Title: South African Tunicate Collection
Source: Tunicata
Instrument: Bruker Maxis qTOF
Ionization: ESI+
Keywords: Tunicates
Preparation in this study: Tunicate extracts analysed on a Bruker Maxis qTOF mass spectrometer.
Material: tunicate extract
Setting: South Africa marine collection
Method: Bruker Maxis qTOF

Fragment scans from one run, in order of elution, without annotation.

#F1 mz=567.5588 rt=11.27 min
107.0839 8
109.0999 8
234.1855 8
236.2354 8
250.1817 6
264.2734 6
282.2843 10
283.2731 13
289.1606 10
300.2891 11
301.2866 8
310.3135 5
330.3060 10
345.3342 7
365.3179 6
391.3453 6
396.2907 12
450.9910 8
553.4743 8
564.4264 6
565.3506 9
565.4548 21
565.5649 6
567.5620 100

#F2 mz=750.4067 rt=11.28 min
693.3468 4
695.3476 2
709.3822 100
710.3844 41
711.3812 44
712.3834 15
713.3851 3

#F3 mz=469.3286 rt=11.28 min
302.2259 2
330.1902 4
442.8260 3
460.7571 3
466.4429 13
466.8087 2
467.1037 4
467.4456 3
469.3283 100

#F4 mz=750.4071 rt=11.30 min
693.3489 5
695.3461 2
709.3818 100
710.3846 46
711.3810 48
712.3837 18
713.3829 4

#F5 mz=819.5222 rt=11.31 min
184.0731 8
231.1021 6
249.1102 4
259.0956 11
260.0990 3
261.1117 3
265.1074 7
277.1090 7
283.1170 5
287.0929 4
290.1705 3
305.1019 20
306.1026 6
323.1109 25
324.1146 4
347.2136 3
445.2567 5
647.3775 6
703.4435 5
756.5381 6
757.5393 5
759.4987 15
760.5060 6
761.5117 7
815.5494 4
816.5579 25
817.5626 17
819.5240 100

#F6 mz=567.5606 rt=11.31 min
121.1019 13
136.0762 6
202.1497 7
203.1744 9
270.2832 10
283.2695 7
300.2896 35
310.3128 7
316.2805 7
345.3191 8
401.3140 7
439.2534 6
469.3333 13
483.4682 6
497.4511 9
534.3959 7
551.4540 10
564.4436 6
565.4351 6
565.4760 13
565.5533 11
567.5603 100

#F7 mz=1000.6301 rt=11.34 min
145.0706 3
232.1384 4
353.2001 4
362.2047 3
380.1961 4
381.1810 4
398.1932 6
404.2073 7
408.1747 4
409.1698 4
416.2112 8
416.7873 4
426.1912 3
444.2020 9
454.2654 3
500.2725 5
829.4706 3
880.5880 5
881.6091 3
919.6534 5
940.6107 14
941.6213 9
942.6253 3
943.6257 3
945.6170 4
997.6876 3
998.7032 4
1000.6327 100

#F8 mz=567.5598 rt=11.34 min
109.1044 5
134.0974 5
136.1195 5
264.2776 5
270.2775 5
272.1962 6
282.2772 10
283.2756 6
288.2695 7
296.2849 5
299.3112 4
300.2944 4
301.2968 4
332.3075 7
345.3259 8
350.3080 5
354.3030 4
385.7938 5
387.3035 4
390.3195 4
441.4117 4
556.4252 5
564.4267 4
565.3954 6
565.4763 7
565.5385 4
567.5602 100

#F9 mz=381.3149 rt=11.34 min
119.0838 10
157.1055 5
169.0995 5
171.1175 14
173.0986 11
183.1188 6
195.1221 7
197.1296 9
198.1388 6
214.1385 13
225.1607 7
227.1455 11
242.1701 11
253.1551 10
267.2056 8
340.3578 9
341.3531 9
379.2797 5
381.3161 100

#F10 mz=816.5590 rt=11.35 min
259.0988 15
260.1000 6
265.1089 9
277.1077 12
283.1178 6
287.0905 10
293.1737 10
295.1156 7
305.1038 29
316.1553 8
323.1132 44
324.1164 9
362.1612 10
587.3568 6
643.4171 6
644.4106 11
647.3789 6
699.4824 8
700.4874 9
703.4385 5
704.4382 5
756.5361 18
757.5392 7
759.5031 22
760.5065 11
813.5620 16
814.5527 19
816.5585 100

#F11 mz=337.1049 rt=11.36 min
102.0940 6
256.2701 7
299.1897 6
319.2934 6
335.2209 9
335.2652 6
337.1053 100

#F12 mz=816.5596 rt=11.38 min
231.1023 8
247.0959 8
259.0967 23
265.1091 11
277.1086 20
283.1199 12
287.0918 16
293.1723 8
295.1196 10
305.1036 29
323.1144 40
324.1154 7
334.1681 7
362.1607 17
379.1797 19
644.4183 10
647.3779 10
699.4803 12
700.4846 9
704.4399 11
754.5248 7
756.5391 24
757.5439 13
759.5059 26
760.5148 16
813.5570 10
814.5447 21
816.5590 100

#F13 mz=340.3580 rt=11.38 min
102.0911 2
144.1391 3
301.0713 4
338.1080 10
338.1920 4
338.3055 2
338.3442 6
340.3596 100

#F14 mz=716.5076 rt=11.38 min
121.1021 8
151.0750 7
239.0922 8
262.2616 9
265.1413 10
335.2196 42
336.2219 9
351.1644 8
369.2296 11
391.2845 22
392.2879 11
414.2136 12
476.8660 9
488.2992 10
498.3335 10
519.3701 22
544.3718 10
555.4074 8
653.5254 8
692.5059 8
699.4893 8
712.3929 8
712.5198 9
713.3859 9
713.5378 19
713.6063 9
714.5108 13
716.5046 100

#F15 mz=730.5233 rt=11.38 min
207.1035 16
233.0801 17
235.0999 24
236.1006 14
261.0750 12
269.1041 11
279.0876 86
280.0927 10
297.0998 20
317.1682 12
353.1605 18
362.2495 12
449.2121 11
450.2196 14
505.2799 10
506.2722 10
561.3423 30
562.3436 18
616.3806 10
617.3917 17
618.3984 22
619.4000 13
621.3610 43
622.3620 19
673.4648 28
674.4647 19
728.5068 29
730.5233 100

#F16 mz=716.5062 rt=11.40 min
152.0748 10
184.0755 7
219.0620 10
234.0831 7
235.0960 11
335.2212 51
336.2174 7
340.2368 7
353.3047 12
354.1565 9
356.2153 8
364.3046 8
366.3040 8
368.2401 8
391.2817 10
392.2889 10
415.2337 8
432.2541 7
463.3054 12
515.3789 10
519.3737 8
544.3735 9
545.3717 8
604.3861 9
677.4831 8
713.5308 17
714.5459 17
716.5107 100

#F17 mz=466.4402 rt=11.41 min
173.1226 8
202.0958 8
229.1783 9
300.0834 9
370.3475 9
463.3067 9
463.3717 8
463.4124 6
464.3582 10
466.4415 100

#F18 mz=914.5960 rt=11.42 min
286.1797 3
308.1637 3
321.1257 3
332.1838 3
336.1630 3
344.1888 4
354.1740 6
360.1808 5
372.1822 4
373.1783 2
378.1939 8
382.1707 4
390.1950 4
400.1711 9
418.1853 12
419.1902 5
682.4271 3
742.4599 5
744.4659 3
794.5598 4
799.5172 3
804.4874 4
854.5778 14
855.5792 8
856.5990 9
857.5845 4
911.6333 5
914.5960 100

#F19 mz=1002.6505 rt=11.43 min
358.2022 6
362.1895 5
365.1505 5
368.1867 5
370.2005 4
380.1913 6
381.1889 6
386.1999 7
398.2026 5
399.1953 9
404.2047 5
406.2134 5
426.1902 12
427.1913 5
441.7173 5
444.2006 8
445.2103 8
446.2242 5
891.5842 6
940.6136 5
941.6262 8
942.6183 9
943.6316 10
998.6218 5
998.6852 8
999.6640 5
1000.6307 54
1002.6506 100

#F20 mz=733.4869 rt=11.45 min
189.0912 2
205.0866 2
207.1014 6
215.0725 2
217.0871 3
233.0823 6
235.0973 5
239.0928 3
251.0927 4
261.0774 6
279.0883 27
280.0908 6
297.0975 6
353.1602 2
449.2156 3
561.3409 10
562.3447 5
617.4000 4
618.3988 4
619.3998 2
621.3619 8
622.3688 2
673.4660 19
674.4705 7
675.4724 2
730.5208 11
731.5246 6
733.4872 100

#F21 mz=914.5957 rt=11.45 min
312.1588 4
314.1824 3
321.1357 3
330.1725 3
332.1863 4
336.1579 3
354.1680 6
355.1743 3
360.1805 10
361.1848 3
372.1796 7
378.1917 6
382.1613 4
400.1737 7
418.1864 14
419.1932 4
572.4060 4
742.4427 3
744.4672 3
796.5676 4
798.5190 3
854.5703 12
855.5786 8
856.5950 6
857.5932 10
911.6390 7
912.6353 6
914.5954 100

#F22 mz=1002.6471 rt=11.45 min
194.0604 6
289.1562 5
303.1162 10
313.1952 5
339.2208 6
340.1940 6
341.2495 6
347.1450 5
359.2146 6
375.1945 5
385.2241 6
386.1899 5
404.2117 16
444.1980 12
462.2069 8
561.8857 6
887.0363 6
920.6534 10
940.6159 13
941.6372 16
942.6246 10
943.6359 8
945.5710 8
947.6435 5
998.6505 6
999.6871 8
1000.6353 41
1002.6462 100

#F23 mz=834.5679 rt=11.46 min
122.0970 6
184.0724 23
207.1012 5
259.0985 6
260.1635 5
261.1098 5
279.2701 8
288.1597 9
291.1151 7
295.1197 7
306.1694 13
316.1515 6
334.1657 14
335.1688 7
658.4304 16
718.4586 5
719.4496 11
770.5474 13
771.5677 10
772.5616 5
774.5487 5
775.5388 6
811.6245 8
830.5767 63
831.5796 100
831.7267 9
832.5782 31
834.5594 30

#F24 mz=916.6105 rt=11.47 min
303.1259 4
314.1736 7
321.1344 8
332.1840 10
342.1689 7
354.1689 3
360.1796 10
361.1842 3
372.1807 3
378.1917 14
379.2001 4
381.1529 3
400.1739 6
418.1832 6
685.4443 3
742.4474 4
744.4675 5
797.5801 4
804.4808 4
854.5753 8
855.5927 4
856.5871 17
857.5923 10
858.5844 4
912.6385 4
913.6559 5
914.5953 56
916.6116 100

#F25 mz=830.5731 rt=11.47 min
277.1072 4
284.1674 3
288.1606 4
295.1169 7
302.1808 6
328.1523 5
334.1659 10
335.1722 5
346.1671 4
356.1485 4
374.1609 12
375.1648 4
392.1669 3
544.2823 4
575.3526 3
656.4057 7
657.4189 3
658.4245 8
716.4315 4
717.4386 4
718.4484 5
768.5400 17
769.5400 9
770.5478 11
771.5515 5
773.5074 4
828.5580 75
830.5737 100

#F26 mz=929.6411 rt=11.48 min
217.1103 4
233.1726 5
254.2552 5
314.0044 5
349.1819 6
367.1844 4
401.3139 5
451.1891 4
461.2983 6
479.3171 5
553.3951 4
554.4083 3
555.3839 6
563.3777 5
577.3868 5
675.5037 6
735.5185 4
757.4885 6
847.6460 5
861.5511 6
868.5945 5
869.6149 16
870.6095 16
871.6237 4
925.6537 4
926.6624 4
927.6273 5
929.6451 100

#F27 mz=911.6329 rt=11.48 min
309.1380 13
314.1752 16
316.1880 11
330.1640 13
332.1860 19
333.1833 12
342.1670 15
354.1725 21
360.1794 22
372.1825 34
376.1826 15
378.1909 48
388.2438 14
396.1945 12
400.1760 22
415.2191 18
418.1897 38
419.1860 14
477.3221 19
572.3886 21
745.4728 13
794.5574 17
796.5623 16
854.5782 32
855.5837 23
856.5901 32
909.6228 15
911.6313 100

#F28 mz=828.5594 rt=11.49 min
260.1683 3
277.1058 5
288.1576 5
295.1174 13
302.1748 5
306.1698 4
310.1422 3
316.1593 6
328.1543 4
334.1640 20
346.1639 3
374.1589 14
375.1631 3
392.1682 3
546.2988 4
656.4103 6
658.4216 7
659.4247 3
716.4280 4
718.4468 4
719.4465 5
768.5356 18
769.5411 11
770.5464 13
771.5568 3
773.5157 3
825.5939 4
828.5563 100

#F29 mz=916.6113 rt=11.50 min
314.1743 7
315.1735 3
321.1335 8
322.1333 3
332.1849 6
336.1605 3
342.1661 5
354.1637 3
355.1740 3
360.1808 12
363.1419 5
372.1820 4
378.1892 11
379.1919 4
400.1737 3
401.1707 3
743.4412 3
744.4594 4
747.4373 3
796.5662 3
854.5718 7
856.5900 11
857.5933 8
858.5929 3
912.6241 4
913.6502 3
914.5940 48
916.6074 100

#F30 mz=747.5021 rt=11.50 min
693.3467 6
709.3780 100
710.3788 42
711.3762 28
712.3819 3
744.5324 2
747.4987 6

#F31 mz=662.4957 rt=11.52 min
95.0834 3
121.1028 2
133.0986 2
159.0793 3
173.0949 3
176.1482 2
224.0507 2
225.0407 3
308.1833 7
329.1827 2
336.1799 3
337.1638 12
355.1679 2
420.3090 15
421.3009 5
438.2460 6
448.3046 7
448.3788 2
453.3533 2
460.2008 2
550.3692 19
551.3798 4
552.3830 2
553.3866 2
659.4590 3
660.4432 2
660.4969 6
662.4939 100

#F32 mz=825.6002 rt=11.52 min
284.1621 26
286.1451 17
288.1593 45
302.1739 25
306.1724 31
310.1454 20
316.1542 26
328.1555 26
330.1717 18
332.1516 30
334.1641 78
346.1638 29
352.1748 26
374.1600 86
464.3046 26
477.3154 54
478.3269 18
486.3519 34
656.4093 47
658.4214 42
710.5322 18
716.4322 42
718.4539 22
768.5334 94
769.5390 37
770.5505 55
823.5865 24
825.5922 100

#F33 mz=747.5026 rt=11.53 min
251.0930 3
632.4059 4
693.3443 4
695.3371 3
709.3788 100
710.3812 34
711.3806 27
712.3763 2
743.5327 2
744.5380 14
745.5396 7
747.5051 8

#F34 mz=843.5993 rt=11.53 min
193.1331 18
217.1028 9
230.1483 11
277.1539 14
278.1457 7
287.0935 8
305.1406 8
307.1310 8
323.1573 20
323.2629 8
333.1011 8
351.1048 9
407.2851 8
425.1799 9
435.2836 8
491.3288 7
537.3082 8
537.3526 9
647.4582 9
671.4647 13
761.6144 11
762.6058 13
783.5850 34
784.5923 12
840.6833 11
840.7315 10
841.5635 9
843.5997 100

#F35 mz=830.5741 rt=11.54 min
231.1041 3
242.1550 4
249.1126 4
260.1660 3
277.1088 7
288.1609 6
295.1176 13
306.1714 5
316.1548 3
328.1519 3
332.1503 3
334.1653 18
335.1714 3
352.1748 4
374.1600 5
598.4119 3
656.4136 4
658.4288 11
659.4268 3
710.5346 3
716.4243 3
718.4512 3
768.5395 8
769.5439 3
770.5538 15
771.5605 10
828.5583 51
830.5743 100

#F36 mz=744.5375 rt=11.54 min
184.0745 3
205.0869 3
207.1355 5
234.1497 5
235.1630 3
251.0929 9
252.0927 3
262.1443 4
280.1542 5
308.1483 5
309.1505 3
313.1487 4
348.1457 3
390.1486 3
460.2661 5
461.2681 3
464.3045 4
518.2696 3
519.2826 2
520.2897 9
572.3914 4
630.3978 11
632.4120 17
633.4171 9
687.4819 2
709.3738 26
742.5217 59
744.5358 100

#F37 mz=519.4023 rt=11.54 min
237.1465 5
282.2120 3
315.2395 2
458.3520 4
500.4274 3
516.3598 3
517.3694 13
517.4299 2
519.4016 100

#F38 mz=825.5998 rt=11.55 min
242.1549 19
260.1662 29
270.1451 17
286.1421 21
288.1581 19
304.1520 14
306.1694 50
316.1515 22
328.1545 17
332.1483 29
334.1636 100
335.1724 20
350.1628 15
352.1749 34
353.1724 18
374.1575 45
546.2993 13
656.4172 28
658.4308 40
710.5267 27
716.4345 16
718.4460 22
768.5378 64
769.5391 18
770.5531 77
771.5554 21
823.5897 19
825.5917 56

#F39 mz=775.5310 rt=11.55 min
133.1009 9
147.1127 6
168.0760 5
184.0722 12
361.1682 10
533.2758 6
533.3949 8
551.3481 6
578.5327 6
633.5235 8
663.4034 32
664.4120 24
723.5023 8
772.5234 7
772.5778 12
772.6255 7
773.5284 11
773.6043 11
773.8306 8
775.5328 100

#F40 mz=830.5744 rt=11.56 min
184.0758 2
249.1165 2
260.1661 3
270.1499 2
277.1074 5
288.1608 7
295.1181 8
296.1224 2
306.1711 6
307.1741 2
316.1569 4
332.1502 2
334.1655 16
335.1695 4
352.1757 4
575.3519 2
598.4075 3
656.4191 2
658.4271 5
659.4366 3
710.5299 2
718.4492 3
768.5378 4
769.5438 2
770.5533 16
771.5540 8
828.5580 23
830.5765 100

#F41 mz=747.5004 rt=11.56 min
122.0957 3
187.0760 3
205.0864 10
207.1043 3
223.0959 3
233.0813 7
251.0923 41
252.0938 6
269.1026 8
270.1020 3
460.2640 4
463.2325 6
520.2886 4
575.3527 13
632.4089 5
633.4105 4
635.3795 6
636.3802 5
687.4788 8
688.4858 4
693.3493 3
709.3795 51
710.3830 17
711.3837 8
743.5292 11
744.5376 38
745.5397 22
747.5010 100

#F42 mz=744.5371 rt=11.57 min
187.0746 7
189.0909 5
205.0855 22
206.0906 4
223.0967 8
233.0818 15
234.1478 6
251.0923 59
252.0935 8
269.1049 12
308.1467 6
317.1686 5
460.2657 5
463.2322 5
518.2745 10
520.2850 4
575.3542 24
630.3977 18
631.4031 5
632.4115 16
633.4149 7
635.3773 9
636.3832 5
687.4802 18
688.4854 7
709.3796 8
742.5232 90
744.5358 100

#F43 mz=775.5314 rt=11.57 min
168.0757 7
181.0459 3
184.0716 6
351.0991 3
551.2813 5
645.4057 2
646.3844 2
648.4550 2
663.4028 15
664.4103 2
709.5075 3
719.4564 3
771.4865 2
771.6000 4
772.5577 3
772.6779 2
773.5222 3
773.5822 4
773.6368 2
775.5339 100

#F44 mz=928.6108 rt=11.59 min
239.2618 4
280.1694 5
281.1539 5
326.1747 5
327.1786 5
329.1902 3
336.1530 4
345.1858 4
359.1647 4
372.1802 10
373.1813 4
377.1203 4
390.1905 13
391.1967 7
567.3820 4
647.4429 3
749.5668 4
756.4581 6
808.5652 5
809.6118 4
816.4883 7
847.6717 4
868.5942 15
869.6094 13
870.6188 6
925.6498 10
926.7348 4
928.6146 100

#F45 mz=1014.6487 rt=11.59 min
122.0934 5
306.1773 4
343.1982 4
352.1880 4
371.1966 7
380.1875 8
398.1924 5
399.1974 6
416.2149 9
417.2148 6
434.2130 9
435.2217 4
476.2269 7
589.3802 6
647.4316 4
649.4060 4
761.5272 10
842.4966 6
843.5826 6
873.6671 4
894.5968 9
902.5178 4
954.6120 12
955.6471 6
956.6422 4
957.6721 4
1012.6512 5
1014.6517 100

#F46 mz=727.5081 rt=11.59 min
189.0882 11
205.0883 26
206.0908 15
210.0835 14
233.0810 19
250.1437 12
251.0919 100
252.0952 21
269.1026 49
270.1042 18
276.1249 17
294.1334 57
295.1322 15
312.1450 13
381.2288 16
382.2309 24
391.2753 30
441.2476 15
477.3265 11
493.3612 13
536.4150 16
553.3743 38
554.3772 24
666.5305 33
667.5281 19
685.4266 18
725.5597 26
727.5118 93

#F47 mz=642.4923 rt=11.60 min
86.0398 11
139.0760 17
147.1202 11
149.0604 14
163.0762 23
167.0667 14
177.0565 11
181.0499 29
181.0916 11
193.0511 25
213.0758 90
253.0721 22
254.0750 11
309.1289 31
325.2020 14
327.1445 14
343.2119 30
383.2084 29
423.2015 28
439.2654 16
440.2706 11
455.3425 35
456.3449 12
495.3328 14
535.3248 100
591.3802 12
640.4279 12
640.5325 11

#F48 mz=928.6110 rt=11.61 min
282.1809 4
308.1620 3
326.1731 9
327.1805 3
336.1631 3
344.1873 11
345.1879 8
349.1709 3
354.1681 7
355.1694 3
372.1806 12
373.1780 9
390.1908 19
391.1909 5
408.2005 3
563.3641 3
756.4661 6
808.5674 5
816.4847 3
817.4905 3
868.5895 15
869.6000 13
870.6131 4
871.6100 5
925.6380 5
926.6177 4
926.6561 3
928.6095 100

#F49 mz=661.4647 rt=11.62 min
95.0622 7
109.1059 6
153.0918 6
205.0799 10
233.0845 7
239.1826 6
250.1525 6
251.0914 14
262.1446 6
269.1023 25
319.1875 7
377.1921 7
419.2079 7
477.3171 15
478.3156 7
489.3166 7
490.3326 15
507.3314 9
512.3493 6
549.3425 19
550.3449 7
552.3430 5
601.4462 7
658.4240 7
658.5016 11
659.5034 14
659.5836 8
661.4628 100

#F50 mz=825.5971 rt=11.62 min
184.0749 12
260.1662 24
270.1488 16
288.1599 34
316.1520 17
328.1530 11
332.1497 37
334.1642 58
335.1698 16
374.1616 20
389.2040 14
477.3166 60
486.3544 31
487.3614 12
546.2861 11
636.4432 14
656.4078 15
658.4302 32
661.4609 13
713.4747 15
716.4257 15
718.4357 21
765.5759 12
768.5258 20
770.5496 37
771.5563 13
822.6090 12
825.5970 100

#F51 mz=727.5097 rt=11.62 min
178.0876 12
205.0878 27
208.1292 11
223.0996 16
233.0812 13
250.1454 47
251.0920 96
252.0962 20
269.1022 100
270.1027 19
293.1742 40
294.1324 12
295.1428 12
321.1991 12
381.2287 60
382.2205 18
423.2481 11
424.2689 12
441.2508 11
493.3541 13
553.3715 19
554.4014 18
666.5226 24
667.5282 13
685.4324 21
725.5239 12
725.5580 16
727.5121 84
